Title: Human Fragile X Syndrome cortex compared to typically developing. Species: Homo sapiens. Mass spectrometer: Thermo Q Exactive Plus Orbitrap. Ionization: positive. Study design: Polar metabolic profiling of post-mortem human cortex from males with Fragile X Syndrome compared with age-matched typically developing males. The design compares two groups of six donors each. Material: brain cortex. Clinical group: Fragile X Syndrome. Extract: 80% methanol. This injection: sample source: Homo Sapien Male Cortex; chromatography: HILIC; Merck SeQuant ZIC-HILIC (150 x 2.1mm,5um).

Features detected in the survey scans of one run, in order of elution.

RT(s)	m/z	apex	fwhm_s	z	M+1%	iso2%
380	158.118	4.0e4	15	-	-	-
382	141.139	4.8e5	167	-	-	-
382	146.980	2.6e5	7	-	-	-
382	279.093	2.0e5	14	-	-	-
382	137.107	1.9e5	13	-	-	-
382	183.186	1.3e5	13	-	-	-
382	295.129	1.1e5	36	-	-	-
382	158.082	9.1e4	36	-	-	-
382	143.118	8.5e4	68	-	-	-
382	115.087	8.2e4	45	-	-	-
382	103.956	7.8e4	10	-	-	-
382	101.116	5.7e4	16	-	-	-
382	213.138	5.5e4	16	-	-	-
382	99.092	5.4e4	25	-	-	-
382	149.060	5.1e4	15	-	-	-
382	217.082	4.0e4	9	-	-	-
383	156.158	1.1e5	23	-	-	-
383	245.077	1.0e5	23	-	-	-
383	165.139	8.2e4	40	-	-	-
383	223.119	7.8e4	14	-	-	-
383	185.184	5.3e4	30	-	-	-
383	130.123	5.1e4	9	-	-	-
383	123.081	4.3e4	13	-	-	-
385	148.097	4.0e5	23	-	-	-
385	276.196	2.9e5	128	1	24	-
385	216.030	2.4e5	29	-	-	-
385	478.196	1.7e5	39	-	-	-
385	284.197	1.7e5	56	-	-	-
385	74.024	8.9e4	17	-	-	-
385	289.206	7.9e4	29	-	-	-
385	170.117	7.7e4	25	-	-	-
385	198.124	4.3e4	13	-	-	-
386	152.057	4.2e5	6	-	-	-
386	125.071	2.0e5	39	-	-	-
386	126.103	1.5e5	25	-	-	-
386	209.056	9.3e4	19	-	-	-
386	182.048	6.9e4	20	-	-	-
386	160.133	6.7e4	25	-	-	-
386	365.207	6.3e4	14	-	-	-
386	193.122	5.6e4	43	-	-	-
386	127.087	5.2e4	26	-	-	-
386	300.203	4.1e4	16	-	-	-
388	97.076	3.2e5	119	-	-	-
388	192.074	1.9e5	20	-	-	-
388	268.062	1.2e5	19	-	-	-
388	193.095	1.1e5	35	-	-	-
388	428.275	9.6e4	51	-	-	-
388	373.160	7.0e4	16	-	-	-
388	142.142	5.7e4	26	-	-	-
388	125.038	5.7e4	29	-	-	-
388	289.040	4.4e4	7	-	-	-
389	288.203	5.5e5	36	-	-	-
389	109.076	4.5e5	23	-	-	-
389	146.027	3.5e5	45	-	-	-
389	212.212	2.2e5	104	-	-	-
389	203.053	6.5e4	20	-	-	-
389	131.090	5.8e4	10	-	-	-
390	171.090	3.2e5	22	-	-	-
390	786.163	1.1e5	36	-	-	-
390	358.160	1.0e5	25	-	-	-
390	217.068	6.3e4	20	-	-	-
390	125.084	5.6e4	13	-	-	-
390	124.041	4.9e4	17	-	-	-
392	146.980	2.8e5	12	-	-	-
392	84.081	2.8e5	36	-	-	-
392	216.123	1.7e5	27	-	-	-
392	213.084	1.5e5	28	-	-	-
392	120.091	1.1e5	19	-	-	-
392	190.077	1.1e5	14	-	-	-
392	283.033	1.0e5	17	-	-	-
392	243.095	7.5e4	10	-	-	-
392	96.069	5.8e4	13	-	-	-
393	118.083	2.4e5	13	-	-	-
393	257.074	2.4e5	16	-	-	-
393	221.113	1.8e5	29	-	-	-
393	260.053	1.6e5	41	-	-	-
393	183.149	6.6e4	48	-	-	-
393	252.048	6.5e4	13	-	-	-
393	302.207	5.7e4	12	-	-	-
393	397.255	5.6e4	17	-	-	-
395	260.197	4.9e5	27	-	-	-
395	146.081	9.3e4	55	-	-	-
395	118.074	8.7e4	12	-	-	-
395	273.048	7.9e4	13	-	-	-
395	212.978	7.4e4	12	-	-	-
395	488.394	6.7e4	14	-	-	-
395	215.048	6.1e4	19	-	-	-
396	270.145	5.7e5	36	1	10	-
396	257.124	4.2e5	30	-	-	-
396	175.023	4.1e5	19	-	-	-
396	638.549	3.8e5	27	2	63	-
396	162.050	2.7e5	17	-	-	-
396	118.082	2.1e5	19	-	-	-
396	281.113	1.8e5	29	-	-	-
396	147.047	1.7e5	16	-	-	-
396	118.090	1.7e5	22	-	-	-
396	850.730	1.1e5	26	3	202	-
396	327.056	9.3e4	12	-	-	-
396	118.093	9.1e4	25	-	-	-
396	633.323	7.5e4	25	-	-	-
396	175.131	6.2e4	39	-	-	-
396	160.108	5.9e4	10	-	-	-
398	214.091	6.5e5	130	-	-	-
398	153.041	4.2e5	22	-	-	-
398	631.123	3.8e5	14	1	24	-
398	166.072	2.7e5	22	-	-	-
398	197.005	2.0e5	20	-	-	-
398	198.974	1.7e5	17	-	-	-
398	639.299	1.5e5	35	-	-	-
398	236.073	1.2e5	49	-	-	-
398	164.074	1.1e5	16	-	-	-
398	127.050	5.9e4	6	-	-	-
398	73.078	5.4e4	20	-	-	-
398	171.109	4.3e4	16	-	-	-
399	270.168	1.3e5	35	-	-	-
399	581.263	1.2e5	19	-	-	-
399	479.089	1.0e5	10	-	-	-
399	222.108	7.5e4	16	-	-	-
399	190.997	6.8e4	9	-	-	-
401	227.114	5.3e5	46	-	-	-
401	151.096	1.2e5	151	-	-	-
401	856.532	1.1e5	14	-	-	-
401	97.992	8.2e4	82	-	-	-
401	232.170	6.1e4	35	-	-	-
401	286.958	5.7e4	36	-	-	-
402	242.115	3.2e5	22	-	-	-
402	235.080	1.7e5	22	-	-	-
402	247.075	1.5e5	26	-	-	-
402	176.992	1.1e5	19	-	-	-
402	234.097	1.1e5	22	-	-	-
402	158.045	9.3e4	19	-	-	-
402	187.071	9.0e4	14	-	-	-
403	155.010	4.4e5	16	-	-	-
403	638.799	4.1e5	29	-	-	-
403	143.154	1.3e5	66	-	-	-
403	212.087	1.1e5	17	-	-	-
403	245.149	1.0e5	25	-	-	-
403	581.758	9.8e4	13	-	-	-
403	83.050	7.7e4	104	-	-	-
403	371.240	6.8e4	19	-	-	-
405	246.108	4.7e5	19	-	-	-
405	341.182	2.5e5	32	-	-	-
405	215.139	2.4e5	42	-	-	-
405	219.080	1.9e5	17	-	-	-
405	126.092	1.0e5	25	-	-	-
405	285.095	6.7e4	20	-	-	-
406	117.068	4.8e5	9	-	-	-
406	176.128	2.3e5	23	-	-	-
406	328.063	1.5e5	19	-	-	-
406	188.092	1.1e5	33	-	-	-
406	178.035	6.8e4	51	-	-	-
406	186.113	6.6e4	13	-	-	-
406	89.071	6.5e4	10	-	-	-
406	125.038	5.6e4	14	-	-	-
408	119.086	5.8e5	101	-	-	-
408	247.129	3.2e5	32	-	-	-
408	135.030	2.8e5	19	-	-	-
408	90.092	2.8e5	29	-	-	-
408	116.079	2.6e5	9	-	-	-
408	116.061	2.5e5	6	-	-	-
408	153.054	2.4e5	19	-	-	-
408	134.118	9.8e4	45	-	-	-
408	139.015	9.3e4	17	-	-	-
408	243.134	6.2e4	20	-	-	-
409	215.154	4.0e5	7	-	-	-
409	172.133	3.1e5	16	-	-	-
409	327.158	1.8e5	23	-	-	-
409	207.106	1.7e5	26	-	-	-
409	605.146	1.4e5	16	-	-	-
409	160.034	1.2e5	16	-	-	-
409	233.149	1.1e5	10	-	-	-
409	567.190	9.2e4	9	-	-	-
409	285.155	7.0e4	10	-	-	-
411	517.168	1.9e5	22	-	-	-
411	343.147	1.1e5	23	-	-	-
411	158.082	1.0e5	12	-	-	-
411	157.097	9.5e4	33	-	-	-
411	211.105	8.7e4	14	-	-	-
411	98.060	8.7e4	91	-	-	-
412	117.068	5.2e5	12	-	-	-
412	174.039	1.4e5	32	-	-	-
412	120.102	1.2e5	32	-	-	-
412	71.063	7.7e4	9	-	-	-
414	307.084	5.3e5	26	-	-	-
414	116.058	2.9e5	20	-	-	-
414	116.083	2.2e5	14	-	-	-
414	324.052	1.8e5	26	-	-	-
414	638.300	1.7e5	35	-	-	-
414	170.082	1.1e5	48	-	-	-
414	113.060	6.4e4	16	-	-	-
415	261.144	2.1e5	39	-	-	-
415	290.160	2.0e5	27	-	-	-
415	319.113	1.8e5	29	-	-	-
415	116.111	1.6e5	17	-	-	-
416	118.123	1.8e5	30	-	-	-
416	690.279	1.7e5	12	-	-	-
416	322.187	1.0e5	16	-	-	-
418	219.134	1.5e5	20	-	-	-
418	103.055	1.3e5	16	-	-	-
418	293.135	1.1e5	27	-	-	-
